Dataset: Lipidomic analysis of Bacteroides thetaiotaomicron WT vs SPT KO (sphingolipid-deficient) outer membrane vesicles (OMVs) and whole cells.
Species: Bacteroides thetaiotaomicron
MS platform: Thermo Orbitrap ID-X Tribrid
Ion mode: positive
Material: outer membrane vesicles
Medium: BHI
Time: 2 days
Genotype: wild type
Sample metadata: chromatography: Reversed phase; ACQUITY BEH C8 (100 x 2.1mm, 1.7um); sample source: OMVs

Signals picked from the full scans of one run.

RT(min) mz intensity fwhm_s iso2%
13.57 226.180 8.7e4 98 -
13.57 237.079 6.3e4 60 -
13.57 695.786 5.8e4 7 -
13.57 898.755 5.7e4 13 -
13.57 680.827 5.5e4 4 -
13.57 548.838 3.8e5 67 -
13.57 376.902 3.5e5 46 -
13.57 618.807 3.3e5 40 -
13.57 562.854 3.3e5 63 -
13.57 362.886 2.3e5 50 -
13.57 802.737 2.1e5 31 -
13.57 660.795 1.7e5 59 -
13.57 644.802 1.2e5 14 -
13.57 662.788 1.1e5 20 -
13.57 714.825 8.6e4 15 -
13.57 475.837 8.5e4 25 -
13.57 416.856 7.6e4 31 -
13.57 539.838 6.8e4 12 -
13.57 857.725 6.7e4 7 -
13.57 716.789 6.1e4 9 -
13.57 774.814 5.7e4 15 -
13.57 536.830 5.0e4 3 -
13.58 734.749 1.4e5 31 -
13.58 768.770 8.1e4 9 -
13.58 727.767 7.6e4 33 -
13.58 839.739 6.5e4 14 -
13.58 518.860 6.0e4 4 -
13.59 754.782 2.8e5 43 -
13.59 576.815 1.4e5 14 -
13.59 583.823 1.2e5 24 -
13.59 696.782 9.4e4 22 -
13.59 864.707 7.5e4 35 -
13.59 810.786 5.5e4 5 -
13.59 386.864 3.6e5 200 -
13.59 816.752 2.3e5 28 -
13.59 232.928 2.1e5 2 -
13.59 700.810 2.0e5 46 -
13.59 579.823 1.2e5 18 -
13.59 796.770 1.1e5 44 -
13.59 336.913 7.4e4 69 -
13.59 974.683 6.2e4 11 -
13.59 559.845 6.0e4 13 -
13.60 318.876 2.7e5 152 -
13.60 938.712 1.3e5 8 -
13.60 532.830 9.8e4 18 -
13.60 682.794 8.9e4 12 -
13.60 521.852 8.4e4 9 -
13.60 373.910 7.9e4 46 -
13.60 771.775 7.9e4 18 -
13.60 955.867 7.7e4 8 -
13.60 664.787 5.9e4 6 -
13.60 804.769 5.2e4 9 -
13.61 638.840 2.1e5 56 -
13.61 714.767 2.1e5 63 -
13.61 646.838 1.1e5 32 -
13.61 708.750 9.1e4 33 -
13.61 688.768 6.9e4 12 -
13.61 803.740 6.8e4 11 -
13.61 770.774 6.8e4 16 -
13.61 805.745 6.7e4 7 -
13.61 503.868 6.7e4 47 -
13.61 1068.669 6.6e4 8 -
13.61 950.911 6.5e4 6 -
13.61 757.757 6.3e4 23 -
13.61 525.851 6.3e4 4 -
13.61 771.752 6.1e4 2 -
13.61 829.749 5.8e4 9 -
13.61 860.734 5.5e4 12 -
13.61 626.797 5.1e4 9 -
13.61 487.858 8.0e4 16 -
13.61 351.896 8.0e4 60 -
13.61 777.769 7.5e4 25 -
13.61 817.756 6.3e4 4 -
13.62 359.895 1.1e5 47 -
13.62 706.827 1.1e5 40 -
13.62 830.768 1.1e5 31 -
13.62 665.796 9.4e4 21 -
13.62 365.912 8.4e4 56 -
13.62 891.719 5.9e4 3 -
13.62 332.892 3.1e5 148 -
13.62 616.825 2.0e5 51 -
13.62 792.746 8.3e4 5 -
13.62 316.881 5.8e4 17 -
13.63 448.834 2.1e5 65 -
13.63 746.783 1.9e5 51 -
13.63 450.873 1.7e5 230 -
13.63 666.812 1.5e5 64 -
13.63 1000.682 1.0e5 9 -
13.63 730.776 8.6e4 44 -
13.63 651.810 8.4e4 19 -
13.63 842.748 6.4e4 7 -
13.63 644.857 6.0e4 12 -
13.63 764.770 5.7e4 7 -
13.63 498.859 5.2e4 21 -
13.63 892.737 5.2e4 7 -
13.63 579.844 5.2e4 15 -
13.63 590.885 5.2e4 22 -
13.63 662.987 5.1e4 4 -
13.64 432.896 3.9e5 76 -
13.64 232.928 2.2e5 4 -
